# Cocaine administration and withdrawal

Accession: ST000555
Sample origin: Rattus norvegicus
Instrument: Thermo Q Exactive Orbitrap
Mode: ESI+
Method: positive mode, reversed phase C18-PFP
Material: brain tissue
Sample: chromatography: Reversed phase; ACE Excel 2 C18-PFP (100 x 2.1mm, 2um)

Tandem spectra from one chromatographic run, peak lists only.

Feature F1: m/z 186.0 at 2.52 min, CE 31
[110.1,999]
[111.1,148]
[140.1,32]
[157.1,44]
[167.1,345]
[168.1,122]
[169.1,117]
[170.1,60]

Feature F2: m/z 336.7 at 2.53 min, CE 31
[132.1,61]
[278.0,219]
[291.2,85]
[293.1,67]
[294.2,89]
[295.2,999]
[309.2,114]
[318.1,88]
[319.1,120]
[320.1,69]

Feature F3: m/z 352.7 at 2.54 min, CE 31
[162.0,151]
[214.0,222]
[215.0,144]
[216.0,176]
[232.0,60]
[294.1,459]
[308.3,59]
[311.2,999]
[312.2,71]
[335.2,159]

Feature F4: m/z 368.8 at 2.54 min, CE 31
[147.1,96]
[185.1,999]
[324.2,117]
[327.2,105]
[338.1,235]
[339.1,289]
[350.2,369]
[358.9,343]
[360.1,431]
[361.2,455]

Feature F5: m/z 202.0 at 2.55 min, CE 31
[129.3,72]
[142.2,140]
[143.1,91]
[156.2,129]
[157.1,84]
[159.1,999]
[160.2,157]
[183.1,235]
[184.1,420]
[185.1,298]

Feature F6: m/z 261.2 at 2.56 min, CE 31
[86.2,225]
[132.1,999]
[198.1,44]
[243.1,94]
[244.1,276]

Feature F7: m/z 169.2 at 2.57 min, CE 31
[150.2,238]
[151.1,999]

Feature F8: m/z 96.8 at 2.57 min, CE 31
[55.1,242]
[67.1,181]
[68.1,97]
[69.2,786]
[79.1,999]
[82.3,53]

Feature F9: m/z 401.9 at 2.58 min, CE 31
[283.2,317]
[357.1,306]
[358.2,481]
[359.4,543]
[360.2,237]
[373.0,303]
[383.1,354]
[384.2,741]
[385.2,999]
[386.2,257]

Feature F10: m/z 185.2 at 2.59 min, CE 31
[109.4,98]
[110.1,999]
[166.2,32]
[167.1,317]

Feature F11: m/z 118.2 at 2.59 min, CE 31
[72.1,999]

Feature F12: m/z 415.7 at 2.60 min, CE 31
[221.2,78]
[249.1,396]
[250.2,160]
[298.3,120]
[355.2,194]
[356.0,999]
[385.2,72]
[397.1,373]
[398.1,439]
[399.0,198]

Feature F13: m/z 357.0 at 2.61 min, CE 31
[260.2,34]
[269.6,48]
[292.2,41]
[325.2,51]
[340.1,999]
[347.8,99]
[350.3,34]

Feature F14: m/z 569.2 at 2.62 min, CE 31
[223.1,999]
[224.2,128]
[447.2,83]
[510.9,215]
[516.9,188]
[535.7,77]
[546.3,72]
[548.4,63]
[556.9,159]

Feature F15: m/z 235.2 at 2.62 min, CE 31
[86.1,999]
[87.1,51]

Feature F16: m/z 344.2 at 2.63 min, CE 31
[327.2,999]

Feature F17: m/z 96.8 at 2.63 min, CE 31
[55.1,305]
[67.1,216]
[69.1,999]
[79.1,984]
[97.1,134]

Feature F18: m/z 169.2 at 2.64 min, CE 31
[150.1,188]
[151.1,999]

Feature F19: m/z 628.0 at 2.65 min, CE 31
[201.2,402]
[229.1,270]
[430.0,227]
[556.4,528]
[558.0,210]
[578.8,567]
[582.3,519]
[599.1,202]
[614.4,314]
[618.8,999]

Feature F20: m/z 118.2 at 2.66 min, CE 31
[72.1,999]

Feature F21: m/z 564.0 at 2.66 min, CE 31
[237.2,213]
[312.4,362]
[425.2,347]
[462.3,555]
[468.1,250]
[504.9,511]
[510.9,999]
[544.0,368]
[552.1,394]
[555.1,280]

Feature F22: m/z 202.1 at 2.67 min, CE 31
[154.1,51]
[155.1,292]
[156.0,999]
[157.1,55]
[184.0,40]
[185.1,103]

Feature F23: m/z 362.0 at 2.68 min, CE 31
[344.1,999]

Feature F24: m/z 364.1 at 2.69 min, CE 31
[345.1,509]
[346.1,999]

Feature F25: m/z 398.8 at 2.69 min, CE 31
[200.0,400]
[245.9,386]
[308.3,403]
[338.3,241]
[341.4,219]
[352.2,999]
[353.2,341]
[354.2,387]
[380.1,497]
[381.1,407]

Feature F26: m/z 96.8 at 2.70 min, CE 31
[55.3,479]
[69.1,951]
[79.0,999]
[96.9,644]

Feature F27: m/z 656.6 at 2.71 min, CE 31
[563.2,72]
[569.5,74]
[591.2,71]
[595.4,270]
[623.4,144]
[630.5,74]
[643.3,157]
[644.4,561]
[645.0,999]
[647.5,184]

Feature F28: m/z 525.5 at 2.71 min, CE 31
[181.1,47]
[217.2,97]
[245.1,248]
[416.3,64]
[427.3,86]
[476.6,118]
[483.9,999]
[498.9,47]
[511.6,771]
[515.0,333]

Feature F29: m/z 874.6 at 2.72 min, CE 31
[664.1,392]
[793.4,424]
[817.6,240]
[823.2,999]
[830.5,450]
[836.2,272]
[836.9,358]
[853.4,342]
[862.8,445]
[863.5,411]

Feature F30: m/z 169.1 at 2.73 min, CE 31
[150.1,313]
[151.1,999]
[152.1,131]

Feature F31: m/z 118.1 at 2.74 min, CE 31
[72.1,999]

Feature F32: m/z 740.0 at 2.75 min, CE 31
[235.2,180]
[263.1,159]
[644.9,999]
[663.9,157]
[669.9,210]
[674.1,586]
[674.9,232]
[681.6,313]
[687.4,314]
[699.2,119]

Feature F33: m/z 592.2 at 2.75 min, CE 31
[235.2,228]
[263.1,255]
[426.0,158]
[429.9,122]
[448.5,117]
[483.9,999]
[511.6,258]
[512.9,112]
[566.9,176]
[582.0,97]

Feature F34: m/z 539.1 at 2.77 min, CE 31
[377.3,999]

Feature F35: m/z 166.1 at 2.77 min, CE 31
[120.1,999]
[123.1,114]
[132.9,187]
[134.0,88]
[135.1,63]
[137.2,68]
[138.1,421]
[147.0,54]
[148.3,171]
[149.1,907]

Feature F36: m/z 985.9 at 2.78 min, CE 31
[664.2,161]
[830.6,146]
[888.9,199]
[898.4,296]
[899.1,143]
[928.9,169]
[934.5,860]
[966.4,999]
[967.2,254]
[974.0,342]

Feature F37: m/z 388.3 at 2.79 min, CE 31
[371.2,999]

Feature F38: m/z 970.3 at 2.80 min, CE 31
[916.7,145]
[920.9,173]
[925.9,198]
[929.6,420]
[937.0,176]
[940.3,469]
[943.9,999]
[947.2,261]
[957.9,208]
[959.3,256]

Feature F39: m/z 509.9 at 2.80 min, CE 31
[177.1,211]
[205.1,299]
[333.1,160]
[334.2,41]
[449.3,59]
[454.4,999]
[458.8,912]
[493.5,52]
[496.0,38]
[501.0,128]

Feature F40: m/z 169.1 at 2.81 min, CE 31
[150.2,275]
[151.2,999]

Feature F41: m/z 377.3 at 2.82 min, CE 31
[243.1,999]
[244.2,125]
[359.1,144]
[360.3,31]

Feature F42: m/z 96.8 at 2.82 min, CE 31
[55.2,556]
[67.1,110]
[68.1,37]
[69.1,999]
[79.1,956]

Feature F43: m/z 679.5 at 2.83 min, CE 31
[333.2,74]
[550.1,95]
[568.2,73]
[568.9,196]
[599.7,179]
[605.7,999]
[611.3,113]
[633.7,103]
[666.3,78]
[667.5,182]

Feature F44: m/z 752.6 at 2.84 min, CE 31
[670.7,601]
[679.5,653]
[693.2,820]
[696.8,999]
[707.4,702]
[708.2,634]
[712.8,583]
[718.8,765]
[730.1,784]
[734.1,656]

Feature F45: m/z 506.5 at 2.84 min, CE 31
[177.2,294]
[205.1,291]
[333.1,150]
[449.2,50]
[450.9,999]
[451.8,86]
[455.3,948]
[488.3,62]
[493.4,37]
[497.5,127]

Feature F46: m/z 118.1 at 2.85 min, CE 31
[72.1,999]

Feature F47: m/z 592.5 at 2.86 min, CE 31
[217.1,74]
[245.0,169]
[483.8,63]
[531.3,143]
[553.4,78]
[559.4,999]
[563.3,69]
[579.2,334]
[583.4,364]
[584.1,60]

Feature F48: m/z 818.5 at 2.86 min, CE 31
[478.2,106]
[559.2,174]
[644.7,559]
[681.6,195]
[736.4,129]
[755.5,314]
[763.5,151]
[764.2,131]
[768.4,999]
[793.6,696]

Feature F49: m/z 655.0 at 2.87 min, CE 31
[478.2,72]
[483.8,180]
[511.4,83]
[559.3,83]
[567.0,61]
[577.2,62]
[595.4,86]
[614.9,78]
[644.4,479]
[645.1,999]

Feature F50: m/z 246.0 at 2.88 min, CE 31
[199.2,89]
[200.1,999]
[229.0,72]

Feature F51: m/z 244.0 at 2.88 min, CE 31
[198.0,999]
[199.0,69]
[226.9,94]

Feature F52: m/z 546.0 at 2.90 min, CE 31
[476.5,375]
[478.2,185]
[483.8,999]
[502.3,185]
[511.5,858]
[515.9,985]
[522.0,596]
[525.5,407]
[532.6,393]
[536.2,654]

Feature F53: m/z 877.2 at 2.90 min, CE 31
[518.0,446]
[649.7,271]
[666.0,257]
[693.5,801]
[717.1,393]
[726.4,999]
[791.8,879]
[824.7,347]
[831.0,612]
[833.2,274]

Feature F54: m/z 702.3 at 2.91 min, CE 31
[518.0,155]
[664.7,551]
[665.4,999]
[666.2,675]
[667.3,152]
[682.4,159]
[683.8,183]
[684.6,146]
[687.7,165]
[693.2,163]

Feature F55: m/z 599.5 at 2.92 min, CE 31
[217.1,72]
[245.1,164]
[416.2,70]
[538.4,206]
[561.6,52]
[562.6,89]
[568.7,999]
[570.6,65]
[586.1,375]
[590.5,354]

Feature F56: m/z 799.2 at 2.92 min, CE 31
[606.6,186]
[674.3,198]
[691.2,195]
[717.2,177]
[717.9,471]
[753.1,342]
[754.8,264]
[760.9,204]
[787.0,999]
[787.9,216]

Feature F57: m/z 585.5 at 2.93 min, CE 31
[346.2,244]
[433.5,268]
[444.0,330]
[466.5,191]
[517.9,999]
[518.6,465]
[520.4,314]
[537.0,200]
[538.1,390]
[545.1,308]

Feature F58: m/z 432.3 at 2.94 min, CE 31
[415.2,999]

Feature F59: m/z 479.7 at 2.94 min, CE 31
[245.2,61]
[268.2,69]
[337.6,205]
[346.2,435]
[346.9,102]
[416.1,79]
[426.8,999]
[454.5,128]
[459.0,50]
[469.2,81]

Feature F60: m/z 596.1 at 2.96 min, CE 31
[245.0,230]
[416.2,87]
[488.5,91]
[534.9,303]
[558.1,89]
[563.2,248]
[564.0,999]
[564.9,106]
[582.6,306]
[587.0,574]
